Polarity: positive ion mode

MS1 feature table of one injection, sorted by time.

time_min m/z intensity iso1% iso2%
17.94 112.521 9.8e0 - -
17.94 105.969 8.1e0 - -
17.94 110.525 3.4e1 - -
17.94 153.003 2.6e1 - -
17.94 276.884 2.5e1 - -
17.94 102.021 2.0e1 - -
17.94 148.473 1.3e1 - -
17.95 494.784 3.4e1 - -
17.95 263.862 3.0e1 - -
17.95 129.958 1.8e1 - -
17.95 264.859 8.1e0 - -
17.96 512.792 2.1e1 - -
17.96 480.685 2.1e1 - -
17.97 127.970 1.7e1 - -
17.97 358.795 1.5e1 - -
17.97 257.890 9.1e0 - -
17.98 149.956 3.8e1 - -
17.98 144.987 3.2e1 - -
17.98 410.753 2.1e1 - -
17.98 318.785 1.9e1 - -
17.98 199.988 1.7e1 - -
17.98 103.960 1.2e1 - -
17.98 425.779 1.2e1 - -
17.99 239.884 1.9e1 - -
17.99 176.975 8.9e0 - -
18.00 112.963 4.8e1 - -
18.00 146.980 2.8e1 - -
18.00 351.859 1.4e1 - -
18.00 169.975 4.3e1 - -
18.00 185.916 1.9e1 - -
18.00 405.781 1.6e1 - -
18.00 117.939 1.6e1 - -
18.00 219.927 9.9e0 - -
18.00 515.667 5.1e0 - -
18.01 361.784 1.4e1 - -
18.01 217.862 8.1e0 - -
18.02 145.935 3.5e1 - -
18.02 350.847 1.9e1 - -
18.02 127.458 1.5e1 - -
18.02 264.870 1.1e1 - -
18.02 568.634 8.3e0 - -
18.03 149.954 2.6e1 - -
18.03 185.920 1.7e1 - -
18.03 309.828 1.6e1 - -
18.03 136.463 1.3e1 - -
18.04 171.993 5.0e1 - -
18.04 310.840 3.8e1 - -
18.04 138.996 1.6e1 - -
18.04 439.772 1.0e1 - -
18.04 110.969 5.1e0 - -
18.05 210.922 2.7e1 - -
18.05 263.855 2.3e1 - -
18.05 560.641 1.3e1 - -
18.05 501.739 1.0e1 - -
18.05 122.972 7.1e0 - -
18.05 165.452 3.2e1 - -
18.05 194.920 7.1e0 - -
18.06 111.527 8.1e0 - -
18.08 115.971 4.7e1 - -
18.08 131.974 2.9e1 - -
18.08 406.766 1.5e1 - -
18.09 304.884 2.7e1 - -
18.09 117.945 2.7e1 - -
18.09 455.738 2.1e1 - -
18.09 137.968 6.8e0 - -
18.10 305.857 3.5e1 - -
18.10 230.886 1.9e1 - -
18.10 133.973 1.6e1 - -
18.11 187.961 1.5e1 - -
18.11 112.968 4.0e1 - -
18.12 127.462 1.1e1 - -
18.12 144.936 9.5e0 - -
18.13 414.723 3.3e1 - -
18.13 134.475 1.1e1 - -
18.14 410.762 2.6e1 - -
18.14 306.865 1.6e1 - -
18.14 111.521 5.1e0 - -
18.15 143.966 3.8e1 - -
18.15 112.022 1.8e1 - -
18.16 140.964 3.1e1 - -
18.16 183.987 1.6e1 - -
18.16 153.947 1.4e1 - -
18.16 515.656 8.9e0 - -
18.16 112.964 3.5e1 - -
18.16 509.688 1.3e1 - -
18.16 311.841 1.2e1 - -
18.16 213.888 1.1e1 - -
18.17 363.778 3.4e1 - -
18.17 134.481 8.1e0 - -
18.18 236.940 1.4e1 - -
18.18 136.462 1.1e1 - -
18.19 305.885 2.5e1 - -
18.19 185.916 9.1e0 - -
18.19 110.969 7.3e0 - -
18.19 339.847 7.1e0 - -
18.19 142.708 6.1e0 - -
18.20 406.773 1.4e1 - -
18.21 293.836 4.1e1 - -
18.21 338.828 2.9e1 - -
18.21 415.725 1.6e1 - -
18.21 271.890 7.1e0 - -
18.21 129.964 5.6e0 - -
18.21 445.724 5.1e0 - -
18.21 137.986 7.1e0 - -
18.22 143.965 4.7e1 - -
18.22 263.864 3.2e1 - -
18.22 201.868 6.1e0 - -
18.23 125.471 8.9e0 - -
18.23 451.766 8.1e0 - -
18.24 259.887 3.0e1 - -
18.24 131.971 1.7e1 - -
18.24 210.922 1.0e1 - -
18.24 100.016 5.5e0 - -
18.25 234.942 3.4e1 - -
18.25 455.744 9.1e0 - -
18.27 338.833 3.5e1 - -
18.27 408.773 3.3e1 - -
18.27 112.967 2.1e1 - -
18.27 304.881 1.3e1 - -
18.27 218.861 9.8e0 - -
18.27 303.871 1.6e1 - -
18.27 206.432 6.1e0 - -
18.28 117.942 2.0e1 - -
18.28 129.959 1.0e1 - -
18.29 363.785 2.4e1 - -
18.30 310.837 2.5e1 - -
18.31 453.765 1.2e1 - -
18.31 144.942 1.1e1 - -
18.31 100.942 9.1e0 - -
18.31 144.994 6.8e0 - -
18.32 415.735 1.0e1 - -
18.33 338.829 2.5e1 - -
18.33 138.978 6.2e0 - -
18.34 287.886 3.5e1 - -
18.35 420.758 6.1e0 - -
18.36 117.945 3.0e1 - -
18.36 256.880 1.7e1 - -
18.36 100.933 8.1e0 - -
18.36 108.965 7.1e0 - -
18.37 293.848 2.5e1 - -
18.37 310.841 2.1e1 - -
18.38 100.510 1.2e1 - -
18.38 453.772 1.0e1 - -
18.38 101.973 7.1e0 - -
18.38 194.933 6.1e0 - -
18.38 218.870 5.7e0 - -
18.38 186.957 4.8e1 - -
18.39 130.010 6.1e0 - -
18.40 186.959 4.4e1 - -
18.40 111.975 3.6e1 - -
18.41 140.965 2.0e1 - -
18.42 131.972 1.1e1 - -
18.42 110.522 6.1e0 - -
18.43 145.938 3.7e1 - -
18.43 303.874 1.8e1 - -
18.43 160.969 7.1e0 - -
18.43 242.891 7.1e0 - -
18.43 101.970 7.1e0 - -
18.43 138.975 5.1e0 - -
18.43 163.937 1.3e1 - -
18.43 144.940 6.1e0 - -
18.44 262.850 1.3e1 - -
18.45 118.950 3.5e1 - -
18.45 235.864 1.8e1 - -
18.45 135.954 1.7e1 - -
18.45 137.967 1.1e1 - -
18.45 100.511 8.1e0 - -
18.46 304.882 1.1e1 - -
18.46 149.965 7.1e0 - -
18.47 107.956 1.3e1 - -
18.49 259.868 1.3e1 - -
18.49 110.022 8.5e0 - -
18.51 135.948 2.1e1 - -
18.51 163.945 1.6e1 - -
18.52 276.891 1.3e1 - -
18.53 334.860 1.1e1 - -
18.53 210.921 7.7e0 - -
18.54 146.943 1.7e1 - -
18.54 110.985 5.1e0 - -
18.54 117.939 3.0e1 - -
18.55 112.962 1.7e1 - -
18.56 137.972 1.0e1 - -
18.57 145.931 2.9e1 - -
18.57 107.959 1.9e1 - -
18.58 408.765 1.8e1 - -
18.59 156.970 1.3e1 - -
18.59 102.022 1.0e1 - -
18.59 453.769 8.1e0 - -
18.60 146.941 2.1e1 - -
18.60 275.886 1.1e1 - -
18.60 420.762 9.1e0 - -
18.60 111.034 6.1e0 - -
18.61 163.946 2.2e1 - -
18.61 137.967 9.1e0 - -
18.62 408.774 1.7e1 - -
18.62 414.723 1.3e1 - -
18.62 260.853 5.1e0 - -
18.63 416.719 6.1e0 - -
18.64 182.975 3.5e1 - -
18.64 116.954 8.8e0 - -
